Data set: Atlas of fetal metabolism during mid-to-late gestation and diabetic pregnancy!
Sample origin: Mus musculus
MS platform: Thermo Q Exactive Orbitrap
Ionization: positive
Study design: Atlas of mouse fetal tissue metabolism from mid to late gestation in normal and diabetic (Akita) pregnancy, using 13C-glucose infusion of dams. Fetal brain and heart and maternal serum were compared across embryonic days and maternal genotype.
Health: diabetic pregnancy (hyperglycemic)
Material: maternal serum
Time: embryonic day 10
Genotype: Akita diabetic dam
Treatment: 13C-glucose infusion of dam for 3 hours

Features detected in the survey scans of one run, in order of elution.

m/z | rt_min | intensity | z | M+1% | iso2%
254.1225 | 4.02 | 3.4e4 | - | - | -
385.1953 | 4.02 | 3.2e4 | - | - | -
181.0855 | 4.02 | 3.0e4 | - | - | -
312.0904 | 4.02 | 2.6e4 | - | - | -
91.0539 | 4.02 | 2.6e4 | - | - | -
189.1482 | 4.02 | 2.6e4 | - | - | -
175.1073 | 4.02 | 2.4e4 | - | - | -
193.1332 | 4.02 | 2.3e4 | - | - | -
258.1329 | 4.02 | 2.3e4 | - | - | -
269.1487 | 4.02 | 2.3e4 | - | - | -
180.1015 | 4.02 | 2.2e4 | - | - | -
407.2123 | 4.02 | 2.2e4 | - | - | -
297.1437 | 4.02 | 1.9e4 | - | - | -
169.1332 | 4.02 | 1.7e4 | - | - | -
415.2097 | 4.02 | 1.6e4 | - | - | -
208.0634 | 4.02 | 1.4e4 | - | - | -
159.0762 | 4.02 | 1.3e4 | - | - | -
211.1275 | 4.07 | 3.2e5 | - | - | -
229.1540 | 4.07 | 2.8e5 | 1 | 12 | -
141.0655 | 4.07 | 2.7e5 | 1 | 8 | -
276.1432 | 4.07 | 1.9e5 | 1 | 25 | 10
331.1637 | 4.07 | 1.8e5 | 1 | 23 | -
226.0815 | 4.07 | 1.8e5 | 1 | 15 | -
188.0677 | 4.07 | 1.4e5 | - | - | -
200.2367 | 4.07 | 1.2e5 | - | - | -
241.1539 | 4.07 | 1.2e5 | - | - | -
167.0831 | 4.07 | 1.1e5 | - | - | -
143.1176 | 4.07 | 1.1e5 | - | - | -
404.2166 | 4.07 | 1.1e5 | 1 | 33 | -
149.0594 | 4.07 | 8.9e4 | - | - | -
447.3569 | 4.07 | 8.8e4 | - | - | -
210.0497 | 4.07 | 8.6e4 | - | - | -
300.1195 | 4.07 | 8.5e4 | - | - | -
103.0544 | 4.07 | 8.3e4 | - | - | -
212.0146 | 4.07 | 7.4e4 | - | - | -
425.2243 | 4.07 | 7.1e4 | - | - | -
118.0651 | 4.07 | 5.7e4 | - | - | -
505.2407 | 4.07 | 5.0e4 | - | - | -
131.0489 | 4.07 | 4.9e4 | - | - | -
190.0859 | 4.07 | 4.9e4 | - | - | -
212.1080 | 4.07 | 3.4e4 | - | - | -
237.1954 | 4.07 | 3.0e4 | - | - | -
212.1354 | 4.07 | 3.0e4 | - | - | -
346.1306 | 4.07 | 2.8e4 | - | - | -
652.3735 | 4.07 | 2.7e4 | - | - | -
244.0627 | 4.07 | 2.6e4 | - | - | -
196.1271 | 4.07 | 2.6e4 | - | - | -
117.1022 | 4.07 | 2.3e4 | - | - | -
114.0599 | 4.07 | 2.2e4 | - | - | -
406.1849 | 4.07 | 2.1e4 | - | - | -
282.1634 | 4.07 | 2.1e4 | - | - | -
760.5758 | 4.07 | 2.0e4 | - | - | -
332.1843 | 4.07 | 1.8e4 | - | - | -
294.2077 | 4.07 | 1.7e4 | - | - | -
288.1544 | 4.07 | 1.3e4 | - | - | -
300.1737 | 4.12 | 3.1e5 | 1 | 8 | -
166.1091 | 4.12 | 2.7e5 | 1 | 10 | -
166.0785 | 4.12 | 2.5e5 | - | - | -
166.0800 | 4.12 | 1.8e5 | - | - | -
297.1638 | 4.12 | 1.6e5 | 1 | 28 | 23
350.1198 | 4.12 | 1.5e5 | 1 | 31 | 14
181.0523 | 4.12 | 1.2e5 | - | - | -
212.0839 | 4.12 | 1.1e5 | - | - | -
298.1135 | 4.12 | 1.1e5 | - | - | -
166.1406 | 4.12 | 9.8e4 | - | - | -
241.1062 | 4.12 | 9.1e4 | - | - | -
166.1145 | 4.12 | 8.3e4 | - | - | -
166.0555 | 4.12 | 6.0e4 | - | - | -
208.1072 | 4.12 | 4.8e4 | - | - | -
228.1224 | 4.12 | 4.5e4 | - | - | -
212.0730 | 4.12 | 4.1e4 | - | - | -
301.1384 | 4.12 | 4.1e4 | - | - | -
120.0949 | 4.12 | 4.0e4 | - | - | -
422.2145 | 4.12 | 3.7e4 | - | - | -
324.1276 | 4.12 | 3.6e4 | - | - | -
212.1151 | 4.12 | 3.5e4 | - | - | -
472.1799 | 4.12 | 2.9e4 | - | - | -
352.1758 | 4.12 | 2.8e4 | - | - | -
207.1125 | 4.12 | 2.8e4 | - | - | -
212.0519 | 4.12 | 2.6e4 | - | - | -
231.1027 | 4.12 | 2.6e4 | - | - | -
114.0736 | 4.12 | 2.3e4 | - | - | -
413.1223 | 4.12 | 2.2e4 | - | - | -
185.0569 | 4.12 | 2.1e4 | - | - | -
77.0383 | 4.12 | 2.1e4 | - | - | -
147.1125 | 4.12 | 2.0e4 | - | - | -
218.1016 | 4.12 | 1.9e4 | - | - | -
356.1398 | 4.12 | 1.9e4 | - | - | -
226.1275 | 4.12 | 1.8e4 | - | - | -
162.0757 | 4.18 | 2.7e5 | 1 | 6 | -
230.0991 | 4.18 | 9.0e4 | - | - | -
338.0856 | 4.18 | 7.0e4 | 1 | 29 | -
258.0803 | 4.18 | 6.6e4 | - | - | -
302.1588 | 4.18 | 6.5e4 | - | - | -
322.1556 | 4.18 | 5.1e4 | - | - | -
266.1394 | 4.18 | 4.6e4 | - | - | -
332.1092 | 4.18 | 4.6e4 | - | - | -
527.2228 | 4.18 | 4.5e4 | - | - | -
208.1497 | 4.18 | 4.4e4 | - | - | -
366.0936 | 4.18 | 3.5e4 | - | - | -
208.1092 | 4.18 | 3.2e4 | - | - | -
336.1909 | 4.18 | 3.1e4 | - | - | -
319.1455 | 4.18 | 2.8e4 | - | - | -
329.0830 | 4.18 | 2.8e4 | - | - | -
330.0586 | 4.18 | 2.8e4 | - | - | -
236.1121 | 4.18 | 2.4e4 | - | - | -
184.1174 | 4.18 | 2.2e4 | - | - | -
150.0758 | 4.18 | 2.1e4 | - | - | -
200.0913 | 4.18 | 1.8e4 | - | - | -
141.1131 | 4.18 | 1.8e4 | - | - | -
183.0413 | 4.18 | 1.6e4 | - | - | -
104.0823 | 4.18 | 1.4e4 | - | - | -
119.0702 | 4.23 | 1.2e5 | - | - | -
254.1397 | 4.23 | 6.3e4 | - | - | -
178.0857 | 4.23 | 4.4e4 | - | - | -
101.0599 | 4.23 | 4.1e4 | - | - | -
175.0708 | 4.23 | 4.0e4 | - | - | -
194.0477 | 4.23 | 3.3e4 | - | - | -
208.1959 | 4.23 | 2.9e4 | - | - | -
148.0600 | 4.23 | 2.6e4 | - | - | -
269.0735 | 4.23 | 2.5e4 | - | - | -
247.0916 | 4.23 | 2.1e4 | - | - | -
478.1450 | 4.23 | 1.4e4 | - | - | -
88.0540 | 4.28 | 7.0e4 | - | - | -
88.0849 | 4.28 | 6.1e4 | - | - | -
252.1242 | 4.28 | 6.0e4 | - | - | -
159.0623 | 4.28 | 5.0e4 | - | - | -
208.0979 | 4.28 | 3.5e4 | - | - | -
302.1237 | 4.28 | 2.3e4 | - | - | -
144.0954 | 4.33 | 4.4e4 | - | - | -
85.0275 | 4.33 | 4.3e4 | - | - | -
164.0371 | 4.33 | 3.3e4 | - | - | -
132.0845 | 4.39 | 3.6e5 | - | - | -
132.0609 | 4.39 | 3.0e5 | - | - | -
137.0455 | 4.39 | 2.2e5 | - | - | -
262.1640 | 4.39 | 2.1e5 | 1 | 13 | -
268.1745 | 4.39 | 1.5e5 | - | - | -
212.0593 | 4.39 | 1.3e5 | - | - | -
212.1050 | 4.39 | 8.8e4 | - | - | -
148.0964 | 4.39 | 6.5e4 | - | - | -
212.1310 | 4.39 | 5.9e4 | - | - | -
232.1284 | 4.39 | 5.5e4 | - | - | -
144.0553 | 4.39 | 4.6e4 | - | - | -
293.1696 | 4.39 | 4.2e4 | - | - | -
297.1798 | 4.39 | 4.0e4 | - | - | -
137.0264 | 4.39 | 3.9e4 | - | - | -
76.0398 | 4.39 | 3.6e4 | - | - | -
210.0784 | 4.39 | 3.5e4 | - | - | -
227.1382 | 4.39 | 3.5e4 | - | - | -
350.1432 | 4.39 | 3.3e4 | - | - | -
372.1475 | 4.39 | 3.2e4 | - | - | -
438.1954 | 4.39 | 3.0e4 | - | - | -
206.1019 | 4.39 | 2.7e4 | - | - | -
202.0685 | 4.39 | 2.5e4 | - | - | -
189.0866 | 4.39 | 2.1e4 | - | - | -
115.1230 | 4.39 | 1.8e4 | - | - | -
452.3202 | 4.39 | 1.5e4 | - | - | -
370.2324 | 4.44 | 1.8e5 | 1 | 18 | -
118.0499 | 4.44 | 1.6e5 | - | - | -
413.3725 | 4.44 | 1.2e5 | 1 | 24 | -
268.1396 | 4.44 | 9.2e4 | - | - | -
144.0839 | 4.44 | 5.3e4 | - | - | -
173.1280 | 4.44 | 5.1e4 | - | - | -
144.1218 | 4.44 | 4.6e4 | - | - | -
144.1071 | 4.44 | 4.3e4 | - | - | -
618.3899 | 4.44 | 4.1e4 | - | - | -
259.0781 | 4.44 | 3.4e4 | - | - | -
144.1066 | 4.44 | 3.2e4 | - | - | -
290.2678 | 4.44 | 2.0e4 | - | - | -
86.0879 | 4.44 | 1.5e4 | - | - | -
132.1174 | 4.50 | 3.5e5 | - | - | -
132.0851 | 4.50 | 3.4e5 | - | - | -
132.0964 | 4.50 | 2.3e5 | - | - | -
168.0763 | 4.50 | 1.2e5 | - | - | -
132.0948 | 4.50 | 9.9e4 | - | - | -
339.1538 | 4.50 | 8.8e4 | - | - | -
209.0678 | 4.50 | 8.3e4 | - | - | -
204.0769 | 4.50 | 6.2e4 | - | - | -
176.0654 | 4.50 | 6.1e4 | - | - | -
416.2587 | 4.50 | 2.2e4 | - | - | -
132.1425 | 4.55 | 2.9e5 | - | - | -
455.1869 | 4.55 | 2.1e5 | 1 | 22 | -
250.0502 | 4.55 | 2.1e5 | - | - | -
204.1646 | 4.55 | 1.9e5 | - | - | -
341.1554 | 4.55 | 7.8e4 | - | - | -
231.0735 | 4.55 | 7.2e4 | - | - | -
102.0908 | 4.55 | 6.8e4 | - | - | -
117.1386 | 4.55 | 6.4e4 | - | - | -
144.1199 | 4.55 | 5.9e4 | - | - | -
205.1156 | 4.55 | 5.8e4 | - | - | -
100.1116 | 4.55 | 5.4e4 | - | - | -
267.1329 | 4.55 | 4.8e4 | - | - | -
192.0648 | 4.55 | 3.6e4 | - | - | -
340.2945 | 4.55 | 3.5e4 | - | - | -
136.0754 | 4.55 | 2.3e4 | - | - | -
401.1939 | 4.55 | 2.2e4 | - | - | -
342.3102 | 4.60 | 3.0e5 | 1 | 21 | -
76.0761 | 4.60 | 2.8e5 | - | - | -
85.0280 | 4.60 | 2.1e5 | - | - | -
204.1382 | 4.60 | 1.8e5 | - | - | -
121.0861 | 4.60 | 1.6e5 | - | - | -
145.0492 | 4.60 | 1.1e5 | - | - | -
121.0565 | 4.60 | 9.5e4 | - | - | -
221.0912 | 4.60 | 8.5e4 | - | - | -
439.1840 | 4.60 | 7.5e4 | - | - | -
250.0789 | 4.60 | 5.8e4 | - | - | -
203.0730 | 4.60 | 4.2e4 | - | - | -
154.0834 | 4.60 | 3.8e4 | - | - | -
165.0619 | 4.60 | 2.8e4 | - | - | -
111.0554 | 4.60 | 2.2e4 | - | - | -
205.1204 | 4.65 | 2.9e5 | - | - | -
132.0603 | 4.65 | 2.4e5 | 1 | 10 | -
132.1068 | 4.65 | 2.0e5 | - | - | -
102.0664 | 4.65 | 1.7e5 | - | - | -
193.0943 | 4.65 | 1.6e5 | - | - | -
121.0363 | 4.65 | 1.1e5 | - | - | -
121.1062 | 4.65 | 1.1e5 | - | - | -
121.0764 | 4.65 | 9.4e4 | - | - | -
121.0674 | 4.65 | 9.3e4 | - | - | -
261.1200 | 4.65 | 6.7e4 | - | - | -
241.0787 | 4.65 | 2.7e4 | - | - | -
184.0677 | 4.65 | 2.4e4 | - | - | -
78.0664 | 4.65 | 1.3e4 | - | - | -
204.1353 | 4.70 | 2.9e5 | - | - | -
122.0689 | 4.70 | 2.0e5 | - | - | -
118.0800 | 4.70 | 1.9e5 | - | - | -
132.0973 | 4.70 | 1.8e5 | - | - | -
132.1058 | 4.70 | 1.5e5 | - | - | -
132.1084 | 4.70 | 1.0e5 | - | - | -
133.1075 | 4.70 | 8.9e4 | - | - | -
132.0902 | 4.70 | 8.9e4 | - | - | -
205.2049 | 4.70 | 7.1e4 | - | - | -
345.1749 | 4.70 | 6.1e4 | - | - | -
100.1115 | 4.70 | 4.9e4 | - | - | -
127.1229 | 4.70 | 3.9e4 | - | - | -
350.0655 | 4.70 | 3.8e4 | - | - | -
233.1129 | 4.70 | 2.6e4 | - | - | -
306.1647 | 4.70 | 2.3e4 | - | - | -
204.0865 | 4.76 | 2.9e5 | - | - | -
204.1012 | 4.76 | 2.8e5 | - | - | -
204.1095 | 4.76 | 2.7e5 | - | - | -
204.0815 | 4.76 | 2.6e5 | - | - | -
204.1408 | 4.76 | 2.6e5 | - | - | -
204.1610 | 4.76 | 2.4e5 | - | - | -
133.0989 | 4.76 | 1.3e5 | - | - | -
204.1464 | 4.76 | 1.3e5 | - | - | -
132.0830 | 4.76 | 1.1e5 | - | - | -
132.1115 | 4.76 | 1.1e5 | - | - | -
132.1216 | 4.76 | 9.9e4 | - | - | -
321.2007 | 4.76 | 9.2e4 | - | - | -
176.1389 | 4.76 | 5.9e4 | - | - | -
201.1954 | 4.76 | 5.3e4 | - | - | -
121.0535 | 4.76 | 4.7e4 | - | - | -
121.0621 | 4.76 | 4.3e4 | - | - | -
121.0902 | 4.76 | 4.1e4 | - | - | -
340.1119 | 4.76 | 3.7e4 | - | - | -
121.0800 | 4.76 | 3.6e4 | - | - | -
107.9669 | 4.76 | 3.1e4 | - | - | -
288.1907 | 4.76 | 2.9e4 | - | - | -
248.1416 | 4.76 | 2.8e4 | - | - | -
416.0265 | 4.76 | 2.4e4 | - | - | -
334.0918 | 4.81 | 3.0e5 | 1 | 22 | 12
118.0768 | 4.81 | 2.3e5 | - | - | -
118.1031 | 4.81 | 1.9e5 | - | - | -
747.2687 | 4.81 | 1.6e5 | 1 | 49 | -
186.1120 | 4.81 | 1.3e5 | - | - | -
204.0975 | 4.81 | 1.1e5 | - | - | -
318.1900 | 4.81 | 3.3e4 | - | - | -
319.0533 | 4.81 | 2.9e4 | - | - | -
202.1182 | 4.87 | 3.2e5 | 1 | 9 | -
204.0422 | 4.87 | 3.0e5 | - | - | -
320.1805 | 4.87 | 1.5e5 | - | - | -
121.1078 | 4.87 | 1.2e5 | - | - | -
262.1277 | 4.87 | 1.2e5 | - | - | -
150.0771 | 4.87 | 9.2e4 | - | - | -
514.3103 | 4.87 | 5.4e4 | - | - | -
445.1633 | 4.87 | 4.6e4 | - | - | -
315.1200 | 4.87 | 3.9e4 | - | - | -
101.0711 | 4.87 | 3.6e4 | - | - | -
545.1784 | 4.87 | 3.6e4 | - | - | -
237.1956 | 4.87 | 3.2e4 | - | - | -
434.3330 | 4.87 | 2.3e4 | - | - | -
211.0683 | 4.92 | 2.7e5 | - | - | -
150.0368 | 4.92 | 1.3e5 | - | - | -
235.1644 | 4.92 | 9.4e4 | - | - | -
164.0913 | 4.92 | 6.4e4 | - | - | -
172.0397 | 4.92 | 5.6e4 | - | - | -
491.2250 | 4.92 | 3.9e4 | - | - | -
190.0820 | 4.92 | 3.8e4 | - | - | -
341.1723 | 4.92 | 2.3e4 | - | - | -
204.1557 | 4.97 | 3.1e5 | - | - | -
302.1199 | 4.97 | 2.8e5 | 1 | 22 | -
118.0942 | 4.97 | 2.0e5 | - | - | -
104.0530 | 4.97 | 1.6e5 | - | - | -
150.1066 | 4.97 | 1.4e5 | - | - | -
150.0642 | 4.97 | 9.9e4 | - | - | -
130.0496 | 4.97 | 9.1e4 | - | - | -
338.1367 | 4.97 | 8.1e4 | - | - | -
765.2242 | 4.97 | 7.1e4 | 1 | 41 | -
227.0421 | 4.97 | 4.2e4 | - | - | -
388.1886 | 4.97 | 3.9e4 | - | - | -
291.0690 | 4.97 | 3.8e4 | - | - | -
304.2471 | 4.97 | 2.8e4 | - | - | -
118.0685 | 5.03 | 2.6e5 | - | - | -
118.0930 | 5.03 | 2.0e5 | - | - | -
118.1049 | 5.03 | 1.4e5 | - | - | -
205.0847 | 5.03 | 9.1e4 | - | - | -
261.0937 | 5.03 | 6.9e4 | - | - | -
207.1026 | 5.03 | 6.6e4 | - | - | -
151.0553 | 5.03 | 4.1e4 | - | - | -
318.0938 | 5.03 | 3.9e4 | - | - | -
308.1399 | 5.03 | 3.1e4 | - | - | -
336.1912 | 5.03 | 2.9e4 | - | - | -
174.1483 | 5.03 | 2.6e4 | - | - | -
676.2070 | 5.08 | 2.7e5 | 1 | 37 | 10
431.1673 | 5.08 | 1.5e5 | - | - | -
150.0785 | 5.08 | 1.3e5 | - | - | -
393.1757 | 5.08 | 1.3e5 | 1 | 27 | -
176.1277 | 5.08 | 9.4e4 | - | - | -
151.0575 | 5.08 | 9.3e4 | - | - | -
249.0601 | 5.08 | 8.8e4 | - | - | -
375.2014 | 5.08 | 8.4e4 | - | - | -
150.0529 | 5.08 | 7.9e4 | - | - | -
188.1378 | 5.08 | 5.0e4 | - | - | -
269.0872 | 5.08 | 5.0e4 | - | - | -
354.1467 | 5.08 | 4.6e4 | - | - | -
188.0612 | 5.08 | 4.5e4 | - | - | -
513.2068 | 5.08 | 4.0e4 | - | - | -
102.0551 | 5.08 | 3.5e4 | - | - | -
150.0660 | 5.08 | 3.4e4 | - | - | -
276.0790 | 5.08 | 3.1e4 | - | - | -
207.1234 | 5.08 | 2.5e4 | - | - | -
144.0804 | 5.13 | 2.5e5 | 1 | 13 | -
159.0913 | 5.13 | 1.8e5 | - | - | -
205.0199 | 5.13 | 1.7e5 | - | - | -
286.1582 | 5.13 | 1.5e5 | - | - | -
132.0807 | 5.13 | 1.3e5 | - | - | -
150.0082 | 5.13 | 1.2e5 | - | - | -
170.0596 | 5.13 | 1.2e5 | - | - | -
820.2642 | 5.13 | 9.3e4 | 1 | 63 | -
188.0984 | 5.13 | 7.1e4 | - | - | -
389.1303 | 5.13 | 5.9e4 | - | - | -
188.0024 | 5.13 | 5.8e4 | - | - | -
134.1342 | 5.13 | 5.3e4 | - | - | -
155.0446 | 5.13 | 5.2e4 | - | - | -
473.1764 | 5.13 | 5.0e4 | - | - | -
172.0599 | 5.13 | 4.6e4 | - | - | -
134.0760 | 5.13 | 4.4e4 | - | - | -
208.0598 | 5.13 | 3.9e4 | - | - | -
263.1593 | 5.13 | 3.3e4 | - | - | -
221.1015 | 5.13 | 3.3e4 | - | - | -
154.0439 | 5.13 | 3.0e4 | - | - | -
278.1700 | 5.13 | 2.9e4 | - | - | -
169.0578 | 5.13 | 2.2e4 | - | - | -
354.2835 | 5.13 | 2.0e4 | - | - | -
119.0161 | 5.18 | 2.4e5 | - | - | -
136.0424 | 5.18 | 2.0e5 | - | - | -
361.1448 | 5.18 | 1.4e5 | - | - | -
118.0655 | 5.18 | 1.4e5 | - | - | -
308.1593 | 5.18 | 8.7e4 | - | - | -
283.1483 | 5.18 | 7.9e4 | - | - | -
443.2274 | 5.18 | 7.2e4 | - | - | -
143.0723 | 5.18 | 4.2e4 | - | - | -
169.1219 | 5.18 | 3.5e4 | - | - | -
160.0754 | 5.18 | 3.4e4 | - | - | -
142.0648 | 5.18 | 3.3e4 | - | - | -
370.1589 | 5.18 | 2.8e4 | - | - | -
238.1278 | 5.18 | 2.4e4 | - | - | -
205.0660 | 5.24 | 1.6e5 | - | - | -
205.0168 | 5.24 | 1.1e5 | - | - | -
116.1071 | 5.24 | 1.0e5 | - | - | -
206.0942 | 5.24 | 1.0e5 | - | - | -
205.1728 | 5.24 | 1.0e5 | - | - | -
205.0887 | 5.24 | 9.8e4 | - | - | -
218.1129 | 5.24 | 8.4e4 | - | - | -
213.1225 | 5.24 | 5.7e4 | - | - | -
188.0434 | 5.24 | 5.0e4 | - | - | -
134.1000 | 5.24 | 4.9e4 | - | - | -
351.1650 | 5.24 | 4.7e4 | - | - | -
426.1854 | 5.24 | 4.5e4 | - | - | -
405.1881 | 5.24 | 3.7e4 | - | - | -
587.0916 | 5.24 | 3.6e4 | - | - | -
427.1226 | 5.24 | 3.3e4 | - | - | -
200.1219 | 5.24 | 3.3e4 | - | - | -
117.0563 | 5.24 | 3.1e4 | - | - | -
342.2010 | 5.24 | 3.0e4 | - | - | -
329.0039 | 5.24 | 2.4e4 | - | - | -
197.1119 | 5.24 | 2.3e4 | - | - | -
189.0671 | 5.24 | 2.2e4 | - | - | -
250.1390 | 5.24 | 2.1e4 | - | - | -
194.1019 | 5.29 | 3.2e5 | 1 | 15 | 9
315.1573 | 5.29 | 2.3e5 | 1 | 12 | -
132.0653 | 5.29 | 2.1e5 | - | - | -
114.0550 | 5.29 | 1.8e5 | - | - | -
261.0838 | 5.29 | 1.6e5 | - | - | -
483.1180 | 5.29 | 1.5e5 | 1 | 19 | -
129.0657 | 5.29 | 1.4e5 | - | - | -
310.1485 | 5.29 | 1.4e5 | - | - | -
509.1144 | 5.29 | 7.0e4 | - | - | -
327.0068 | 5.29 | 6.4e4 | - | - | -
